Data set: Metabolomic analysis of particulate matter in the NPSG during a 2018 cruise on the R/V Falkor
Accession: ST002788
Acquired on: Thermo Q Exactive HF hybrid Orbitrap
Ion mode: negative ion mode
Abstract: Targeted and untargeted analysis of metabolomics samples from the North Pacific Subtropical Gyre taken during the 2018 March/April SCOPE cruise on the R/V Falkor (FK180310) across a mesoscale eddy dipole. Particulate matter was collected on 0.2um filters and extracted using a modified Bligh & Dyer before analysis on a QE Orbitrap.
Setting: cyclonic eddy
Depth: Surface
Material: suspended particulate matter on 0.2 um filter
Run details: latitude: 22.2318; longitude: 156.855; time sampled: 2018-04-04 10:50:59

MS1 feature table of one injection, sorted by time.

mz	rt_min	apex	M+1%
206.911	20.23	3.6e5	-
114.935	20.23	2.9e5	-
747.746	20.23	2.8e5	-
120.019	20.23	2.7e5	-
113.035	20.23	2.4e5	-
523.820	20.23	2.1e5	-
96.959	20.25	1.9e5	-
207.953	20.25	1.7e5	-
769.772	20.26	2.8e5	-
376.907	20.26	2.2e5	-
610.824	20.26	2.2e5	-
255.233	20.26	1.9e5	-
800.230	20.26	1.7e5	-
568.812	20.28	3.9e5	-
61.027	20.28	2.8e5	-
602.305	20.28	2.3e5	-
101.034	20.28	2.1e5	-
417.857	20.29	4.2e5	-
352.868	20.29	2.9e5	-
575.789	20.29	2.9e5	-
593.809	20.29	2.5e5	-
606.788	20.29	2.1e5	-
630.771	20.29	2.0e5	-
719.096	20.29	1.7e5	-
168.961	20.31	2.8e5	-
349.390	20.31	2.6e5	-
116.024	20.31	2.2e5	-
146.071	20.31	1.8e5	-
768.086	20.31	1.5e5	-
86.024	20.32	6.3e5	-
124.051	20.32	5.6e5	-
160.051	20.32	3.2e5	-
94.029	20.32	2.0e5	-
326.852	20.32	1.8e5	-
101.060	20.32	1.8e5	-
754.732	20.32	1.8e5	-
61.010	20.32	1.4e5	-
243.919	20.33	3.0e5	-
241.922	20.33	2.4e5	-
121.028	20.33	1.7e5	-
458.859	20.33	1.4e5	-
246.904	20.35	3.3e5	-
651.782	20.35	2.4e5	-
114.018	20.35	1.9e5	-
135.055	20.35	1.9e5	-
210.078	20.35	1.8e5	-
186.972	20.35	1.4e5	-
124.971	20.36	3.8e5	-
61.017	20.36	3.4e5	-
629.777	20.36	2.4e5	-
684.110	20.36	2.4e5	-
74.961	20.36	2.0e5	-
302.891	20.38	4.4e5	-
288.896	20.38	3.6e5	-
82.974	20.38	3.5e5	-
602.305	20.38	2.7e5	-
704.768	20.38	2.5e5	-
432.816	20.38	2.3e5	-
97.040	20.39	6.2e5	-
500.825	20.39	5.7e5	-
75.008	20.39	3.9e5	-
202.073	20.39	3.3e5	-
146.035	20.39	2.7e5	-
588.300	20.39	2.7e5	-
810.731	20.39	2.5e5	-
166.061	20.39	2.1e5	-
431.868	20.41	2.9e5	-
185.971	20.41	2.5e5	-
648.769	20.41	2.2e5	-
157.123	20.41	1.7e5	-
458.832	20.42	3.0e5	-
727.751	20.42	2.5e5	-
60.947	20.44	3.1e5	-
523.820	20.44	3.0e5	-
417.844	20.44	2.8e5	-
496.337	20.44	1.5e5	-
515.832	20.45	4.9e5	-
568.812	20.45	4.2e5	-
794.729	20.45	3.8e5	-
845.724	20.45	3.7e5	-
237.932	20.45	2.4e5	-
780.232	20.45	2.1e5	-
614.302	20.45	2.0e5	-
708.269	20.45	1.9e5	-
548.820	20.48	4.3e5	-
312.876	20.50	3.8e5	-
164.046	20.50	3.2e5	-
576.801	20.50	1.8e5	-
99.044	20.50	1.6e5	-
97.040	20.51	6.4e5	-
82.040	20.51	6.3e5	-
149.046	20.51	5.5e5	-
111.055	20.51	5.3e5	-
147.067	20.51	4.9e5	-
69.008	20.51	4.7e5	-
138.066	20.51	4.5e5	-
99.019	20.51	4.1e5	-
311.892	20.51	3.8e5	-
67.029	20.51	3.6e5	-
186.078	20.51	3.4e5	-
